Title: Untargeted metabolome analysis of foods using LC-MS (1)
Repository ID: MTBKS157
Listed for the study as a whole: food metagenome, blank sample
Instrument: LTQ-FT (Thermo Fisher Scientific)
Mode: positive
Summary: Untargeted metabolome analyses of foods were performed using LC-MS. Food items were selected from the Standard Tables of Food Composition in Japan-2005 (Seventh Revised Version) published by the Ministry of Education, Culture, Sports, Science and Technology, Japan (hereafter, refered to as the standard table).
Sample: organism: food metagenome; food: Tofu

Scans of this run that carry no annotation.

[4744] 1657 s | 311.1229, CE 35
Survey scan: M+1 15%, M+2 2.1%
- 182.0231:100
- 182.9924:62
- 164.9769:19
- 166.0607:11
- 294.1430:9
- 295.1765:9
- 136.0002:5
- 137.0314:3
- 249.1663:2

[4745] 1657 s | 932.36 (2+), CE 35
- 1840.4174:100
- 1792.3207:23
- 1826.4539:12
- 1815.7301:11
- 1835.8170:10
- 1729.4647:9
- 1830.9674:9
- 1843.9086:7
- 1859.2286:6
- 1858.5164:4
- 1824.6154:4
- 1723.7693:3
- 1694.2972:3
- 1862.3367:3

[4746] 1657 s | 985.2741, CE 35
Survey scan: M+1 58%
- 675.1399:100
- 674.4921:85
- 522.3014:29
- 804.1918:26
- 743.5779:26
- 966.4321:22
- 573.2850:17
- 544.3811:14
- 836.1058:11
- 324.8114:10
- 656.6227:6
- 584.0601:4

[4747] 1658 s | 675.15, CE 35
- 546.0715:100
- 365.1429:80
- 657.2102:31
- 417.3173:13
- 614.0832:12
- 639.1090:9
- 528.0372:9
- 630.1360:8
- 630.9759:8
- 494.2104:7
- 647.7403:7
- 591.1745:6
- 642.5980:5
- 293.1064:5

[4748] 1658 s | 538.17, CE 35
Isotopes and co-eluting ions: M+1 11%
- 311.2245:100
- 520.0645:96
- 498.2339:88
- 182.0396:80
- 441.8882:67
- 312.0152:62
- 463.7245:60
- 408.3069:59
- 476.3178:57
- 522.8444:54
- 472.1375:53
- 247.9063:51
- 282.9542:50
- 477.9875:47

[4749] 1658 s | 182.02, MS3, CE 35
- 164.9161:100
- 135.9626:17

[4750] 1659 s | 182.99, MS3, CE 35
- 166.0132:100
- 136.9565:16
- 165.0865:9
- 136.0947:5

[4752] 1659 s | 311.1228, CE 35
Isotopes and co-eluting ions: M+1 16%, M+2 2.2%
- 182.0175:100
- 182.9690:89
- 164.9727:18
- 166.0647:17
- 295.2054:11
- 294.2180:7
- 136.0901:5
- 136.9599:4
- 249.1390:2
- 293.0533:2
- 147.9749:1

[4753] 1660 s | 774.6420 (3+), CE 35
- 1975.3285:100
- 1949.5710:92
- 917.6813:83
- 853.1760:83
- 1931.4059:57
- 789.2817:55
- 1945.1711:54
- 982.2254:48
- 1908.6624:45
- 1962.9198:44
- 1946.1803:42
- 1966.9991:40
- 1935.9061:39
- 763.3338:33

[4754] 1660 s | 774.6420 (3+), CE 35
- 1947.5243:100
- 1989.1749:49
- 853.1573:48
- 1910.7814:47
- 1976.3055:47
- 917.6433:41
- 789.0550:32
- 982.2917:32
- 1972.4215:28
- 1965.4376:22
- 1046.6840:21
- 918.6942:19
- 983.1165:18
- 1982.4088:18

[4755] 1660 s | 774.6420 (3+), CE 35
- 1978.2117:100
- 1908.3259:84
- 1994.3153:73
- 1959.2838:54
- 1912.1254:46
- 853.2341:42
- 1914.8993:36
- 1986.7888:31
- 1984.1511:24
- 1947.5673:22
- 917.8808:18
- 1992.4283:17
- 1973.6854:16
- 1964.8226:15

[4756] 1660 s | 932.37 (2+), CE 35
- 1786.6448:100
- 1856.4001:90
- 1815.8615:86
- 645.7432:74
- 1662.3860:73
- 1811.5852:68
- 1861.3201:59
- 819.2095:57
- 382.1580:56
- 419.7358:55
- 1789.9501:48
- 1003.6310:48
- 1850.9894:40
- 1717.3558:38
